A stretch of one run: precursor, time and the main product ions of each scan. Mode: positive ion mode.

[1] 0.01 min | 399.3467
ProductMz  Relative
===================
  55.0548        17
  57.0706        60
  71.0861       100
  71.9134         3
  83.0496        14
  85.1017        51
 101.0599        89
 111.0442        97
 129.0544        58
 147.0649         6
 306.3404         3

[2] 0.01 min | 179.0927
ProductMz  Relative
===================
  68.0499         3
  95.0608        23
 110.0715         2
 120.0557         4
 137.0821       100
 138.0863         4
 161.0820         3
 179.0927        11

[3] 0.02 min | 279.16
ProductMz  Relative
===================
  57.0705         6
  63.9189        19
  71.0860         3
 101.0180         2
 132.1534         1
 149.0233       100
 150.0263         6
 201.0467        10
 212.9334         2
 219.0568        46
 220.0600         3

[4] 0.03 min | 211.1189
ProductMz  Relative
===================
  56.0791         4
  59.9288         4
  71.0608        10
  72.0448         7
  81.0701         4
  97.9756         4
 109.1016         6
 137.0820        65
 161.0821        67
 169.1094         7
 179.0928       100
 193.1089        34
 211.1188         5

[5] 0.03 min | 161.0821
ProductMz  Relative
===================
  68.0500        37
  79.0296        56
  88.0760         7
  93.0453        54
  95.0607        12
  96.0451         7
 100.0761        13
 105.0702        30
 119.0602         9
 120.0558       100
 121.0645         9
 133.0645        23
 134.0714        10
 161.0820        65

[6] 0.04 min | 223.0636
ProductMz  Relative
===================
  55.0118        22
 176.1181       100
 180.1130        31

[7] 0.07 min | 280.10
ProductMz  Relative
===================
  51.9894         2
  57.0705         4
  71.0859         3
 148.1673         2
 149.0233       100
 150.0267        10
 165.9118         2
 201.0470         4
 219.0570        38
 220.0600        13
 251.1503         2
 272.9525         2
 280.0962        39

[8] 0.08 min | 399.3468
ProductMz  Relative
===================
  55.0549        20
  57.0706        55
  58.0738         4
  71.0861        85
  83.0496        14
  85.1017        56
 101.0600        95
 101.1217         5
 111.0443       100
 129.0547        62
 147.0651        17

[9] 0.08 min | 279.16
ProductMz  Relative
===================
  57.0705         8
  63.9199        18
  63.9236         3
  71.0859         3
 105.1087         1
 109.1017         2
 149.0232       100
 150.0266         3
 201.0458         8
 219.0357         2
 219.0568        51
 220.0596         2
 256.7327         1

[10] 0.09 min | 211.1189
ProductMz  Relative
===================
  69.0704         7
  71.0607         6
  72.0449         4
  95.0863         5
 137.0823        30
 161.0819        49
 169.1084         8
 179.0928       100
 193.1087        32
 211.1180         5

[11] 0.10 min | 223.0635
ProductMz  Relative
===================
  91.0578        43
 107.0858        61
 176.1183       100

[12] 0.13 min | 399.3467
ProductMz  Relative
===================
  55.0548         7
  57.0706        38
  71.0861       100
  72.0889         3
  83.0497        14
  85.1016        55
 101.0600        83
 111.0443        88
 112.0470         4
 129.0547        58
 132.9979         4
 147.0651         8
 188.8828         4

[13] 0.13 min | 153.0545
ProductMz  Relative
===================
  65.0391        14
  93.0337        55
  93.0704        34
  97.0651        28
 107.0860        35
 109.0654        13
 109.1014        23
 110.0715        40
 111.0444        80
 111.0802        37
 124.0870        25
 125.0600       100
 135.1172        14
 153.0551        43

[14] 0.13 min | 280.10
ProductMz  Relative
===================
  57.0705         5
  71.0860         3
  79.8697         2
 116.9121         2
 149.0232       100
 150.0270        12
 201.0452         5
 216.1113         3
 219.0568        43
 220.0608         4
 251.7571         2
 280.0964        53

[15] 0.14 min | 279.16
ProductMz  Relative
===================
  57.0704         9
  62.0266         1
  71.0860         3
 149.0233       100
 150.0268         3
 201.0467        10
 219.0570        45
 220.0605         2
 220.8405         2

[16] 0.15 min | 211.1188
ProductMz  Relative
===================
  57.0706         4
  71.0395         3
  71.0494         4
 109.1018         4
 137.0820        36
 161.0823        56
 169.1084         7
 179.0928       100
 193.1087        32
 194.1301         3
 211.1187         6

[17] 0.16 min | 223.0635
ProductMz  Relative
===================
 167.1182        45
 176.1181       100
 179.8910        46
 194.0113        49
 203.8518        41

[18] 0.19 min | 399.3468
ProductMz  Relative
===================
  55.0550         6
  57.0706        48
  71.0861       100
  83.0495         8
  85.1016        54
 101.0600        74
 111.0442        81
 117.9663         3
 129.0546        54
 147.0648         6
 158.8023         4
 234.7445         4

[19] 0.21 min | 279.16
ProductMz  Relative
===================
  55.9328         2
  57.0704         7
  63.9174        13
  63.9212        12
  65.0353         2
  71.0859         4
 149.0233       100
 150.0264         3
 201.0462        10
 219.0569        40
 220.0598         3

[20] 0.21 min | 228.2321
ProductMz  Relative
===================
  57.0705         3
  83.0861         2
  88.0762         3
 228.2319       100

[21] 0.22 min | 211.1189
ProductMz  Relative
===================
  62.0186         4
  69.0704         7
  71.0610         6
  95.0861         6
 109.1019         7
 133.1012         5
 137.0822        56
 158.8082         5
 161.0821        61
 169.1085         6
 179.0925       100
 193.1084        33
 211.1185         6

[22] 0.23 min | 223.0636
ProductMz  Relative
===================
  81.0704        60
 149.0237        65
 149.0730        49
 176.1185       100

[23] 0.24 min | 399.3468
ProductMz  Relative
===================
  55.0548         6
  57.0706        62
  65.0672         8
  65.0704        25
  71.0861       100
  72.0891         6
  83.0497         6
  85.1018        52
 101.0601        98
 111.0442        95
 129.0548        64
 147.0652        18
 313.3034         4

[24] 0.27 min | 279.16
ProductMz  Relative
===================
  57.0705         9
  71.0862         3
 149.0234       100
 150.0266         3
 201.0463         7
 219.0571        35
 220.0587         2

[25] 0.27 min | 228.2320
ProductMz  Relative
===================
  57.0705         3
  63.9215        15
  63.9253        13
  83.0862         2
 228.2322       100

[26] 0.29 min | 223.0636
ProductMz  Relative
===================
  83.0860        94
  91.0579        85
  93.0703        89
 176.1179       100
 191.1416        88

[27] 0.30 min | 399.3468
ProductMz  Relative
===================
  55.0549        19
  57.0705        41
  64.9196         6
  64.9226        28
  71.0862       100
  74.8991         6
  83.0493         6
  85.1015        48
  89.0630         4
 101.0600        94
 111.0443        93
 129.0546        57
 147.0648         9
 242.1218         5

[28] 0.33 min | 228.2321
ProductMz  Relative
===================
  55.0551         3
  57.0705         3
  88.0758         4
 196.9925         3
 228.2322       100

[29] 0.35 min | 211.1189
ProductMz  Relative
===================
  57.0704         9
  70.9998         6
  71.0860         5
  81.0700         5
 123.0806         5
 137.0826        43
 161.0822        47
 166.2164         5
 169.1091         6
 179.0925       100
 193.1087        24
 211.1179         6

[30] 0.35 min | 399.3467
ProductMz  Relative
===================
  55.0549         9
  57.0706        53
  71.0861       100
  83.0490        15
  85.1018        53
 101.0601        73
 111.0443        89
 129.0548        46
 131.9539         6
 147.0649         7

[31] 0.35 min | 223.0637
ProductMz  Relative
===================
  59.4282        14
  62.6028        14
  65.1657       100
  78.1679        17
  86.6937        15
  89.6094        15
  91.7356        14
  94.2557        14
 150.9923        15
 176.1182        24

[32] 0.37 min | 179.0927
ProductMz  Relative
===================
  57.0705         2
  65.0663         1
  65.0694         4
  68.0501         2
  95.0607        24
 110.0717         2
 119.0861         1
 120.0558         5
 137.0821       100
 138.0855         4
 161.0818         3
 179.0923        10

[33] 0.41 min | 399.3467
ProductMz  Relative
===================
  57.0706        40
  71.0861        94
  76.0613         5
  83.0496         9
  85.1017        58
 101.0601        89
 111.0442       100
 129.0546        51
 131.9494         5
 149.9599         5
 228.7671         4

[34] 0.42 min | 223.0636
ProductMz  Relative
===================
  91.0578        90
 107.0861       100
 132.9631        88
 176.1190       100
 177.2080        94

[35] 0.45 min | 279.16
ProductMz  Relative
===================
  57.0705        10
  81.0703         2
  94.9874         2
 149.0233       100
 150.0260         2
 201.0465         8
 219.0570        31

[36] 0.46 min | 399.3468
ProductMz  Relative
===================
  55.0551         5
  57.0706        54
  71.0862        96
  83.0498         7
  85.1016        44
 101.0600        91
 111.0442       100
 129.0547        51

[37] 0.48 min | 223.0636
ProductMz  Relative
===================
 105.0337        81
 109.1017        90
 149.0246        80
 176.1190       100

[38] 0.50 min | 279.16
ProductMz  Relative
===================
  57.0705         4
  71.0861         4
 101.8818         2
 107.0858         2
 149.0233       100
 150.0263         3
 201.0460         8
 210.0909         2
 219.0567        34

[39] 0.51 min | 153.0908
ProductMz  Relative
===================
  79.0548        24
  93.0339        54
  93.0703        38
  97.0652        25
 107.0857        48
 109.0653        20
 109.1014        13
 110.0717        12
 111.0445       100
 111.0803        31
 124.0870        12
 125.0598        81
 135.1169        13
 153.0911        58

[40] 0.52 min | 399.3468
ProductMz  Relative
===================
  55.0549        11
  57.0706        45
  71.0861       100
  83.0495         9
  85.1015        43
 101.0600        88
 111.0442        73
 129.0546        50
 147.0647         8
 236.2157         5
 289.1165         5

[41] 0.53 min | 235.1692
ProductMz  Relative
===================
  57.0705        41
 121.0108         5
 179.1062        47
 235.1691       100

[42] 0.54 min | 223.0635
ProductMz  Relative
===================
  57.0706        19
  65.2187       100
 111.0810        17
 176.1187        23
 176.2451        22
 179.2684        19

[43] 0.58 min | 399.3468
ProductMz  Relative
===================
  55.0548        23
  57.0706        50
  71.0862        85
  83.0497         8
  85.1016        48
 101.0599       100
 111.0442        80
 129.0546        58
 147.0642         6
 159.0044         6
 319.6918         6
 353.4034         6

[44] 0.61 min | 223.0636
ProductMz  Relative
===================
  52.6086        26
  65.2212       100
  69.2281        23
  87.5368        29
  91.0578        24
  93.1951        24
 107.0857        37
 148.4733        25
 166.1347        26

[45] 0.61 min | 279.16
ProductMz  Relative
===================
  57.0704         4
  64.9433         8
  64.9464         6
  71.0861         3
 109.1014         2
 149.0232       100
 150.0269         4
 201.0463         5
 219.0568        33

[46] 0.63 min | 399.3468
ProductMz  Relative
===================
  57.0706        35
  63.9250        32
  63.9302        39
  71.0861       100
  83.0497         9
  85.1016        43
 101.0601        72
 111.0444        76
 129.0547        43
 147.0653         7
 167.1734         6
 307.9433         6
 320.7040         6
 376.9905         6

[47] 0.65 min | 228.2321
ProductMz  Relative
===================
  57.0704         5
  69.0706         3
 101.9839         2
 114.0794         3
 116.1067         2
 117.9626         2
 228.2322       100

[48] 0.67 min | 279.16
ProductMz  Relative
===================
  54.9864         2
  57.0705         4
  69.9874         2
  71.0860         4
 107.1163         2
 149.0233       100
 150.0266         3
 178.9649         2
 199.1708         2
 201.0453         4
 219.0573        31
 220.1860         2

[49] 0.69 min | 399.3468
ProductMz  Relative
===================
  57.0706        47
  64.9234        21
  64.9270        19
  71.0860       100
  73.9403         6
  85.1016        43
  91.0683         7
 101.0600        81
 111.0443        86
 129.0548        47

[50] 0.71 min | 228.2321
ProductMz  Relative
===================
  57.0708         4
  69.0705         3
  88.0760         3
 106.0723         2
 228.2320       100

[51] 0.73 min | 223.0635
ProductMz  Relative
===================
  55.0578        86
 121.0270        92
 149.0601       100
 185.8134        94
 207.0309        96

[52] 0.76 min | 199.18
ProductMz  Relative
===================
  55.0550         7
  71.0495         6
  74.0969       100
  81.0702         5
  83.0860         6
 100.0761        26
 116.1070         6
 199.1804        11

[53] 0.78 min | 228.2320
ProductMz  Relative
===================
  57.0706         4
  61.9481         3
  83.0862         2
 150.0992         3
 228.2318       100

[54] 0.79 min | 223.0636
ProductMz  Relative
===================
  56.9640        93
  58.9367        85
  81.0703       100
 176.1178        91
 190.9120        85

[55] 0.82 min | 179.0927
ProductMz  Relative
===================
  84.9379        15
  96.9378        24
 102.9482        23
 114.9481        19
 126.9718        15
 132.9586        16
 134.9558        29
 137.9638        21
 140.9509        16
 141.9588        20
 142.9669        12
 150.9507        23
 155.9743       100
 174.9845        46

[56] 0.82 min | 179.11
ProductMz  Relative
===================
  84.9378        16
  96.9377        27
 102.9482        25
 114.9481        22
 126.9718        18
 132.9585        18
 134.9558        40
 137.9638        21
 140.9509        17
 141.9590        18
 142.9669        14
 150.9507        29
 155.9742       100
 174.9845        58

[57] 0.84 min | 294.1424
ProductMz  Relative
===================
  61.0112        11
  62.0190         4
  80.0475         7
 136.0733         9
 150.9510         9
 181.0945        16
 205.0946       100
 206.0978         8
 216.9782         9
 223.8903         8
 224.1391         8
 225.8855         4
 234.9884        44
 294.1425        33

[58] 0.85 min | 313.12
ProductMz  Relative
===================
 124.0868        13
 188.0232         3
 204.0190         4
 206.0347       100
 207.0380         5
 216.0298         2
 225.8850         1
 311.1042         4
 313.1192        64

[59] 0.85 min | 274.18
ProductMz  Relative
===================
  61.0112         7
  62.0190         7
  90.9480         7
 105.9171        10
 117.9170         7
 118.9249         7
 133.9482        16
 135.9275         9
 151.9587        17
 165.9380         5
 168.1129       100
 184.1078        80
 185.1116         5
 195.9486        16

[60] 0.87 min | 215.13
ProductMz  Relative
===================
  61.0112         2
  82.0655         3
  84.0815         3
  96.0811         1
  97.0512         3
 126.1028         4
 138.1026         3
 139.0726       100
 140.0761         2
 151.0726        20
 153.0883         6
 155.9546         5
 171.0987         5
 198.1242         2

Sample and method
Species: Euphorbiaceae
Acquired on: Q-Exactive Plus
Preparation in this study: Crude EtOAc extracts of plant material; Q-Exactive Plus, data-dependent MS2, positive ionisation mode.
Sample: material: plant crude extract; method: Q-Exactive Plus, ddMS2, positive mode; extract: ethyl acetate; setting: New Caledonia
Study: New Caledonian Euphorbiaceae part1
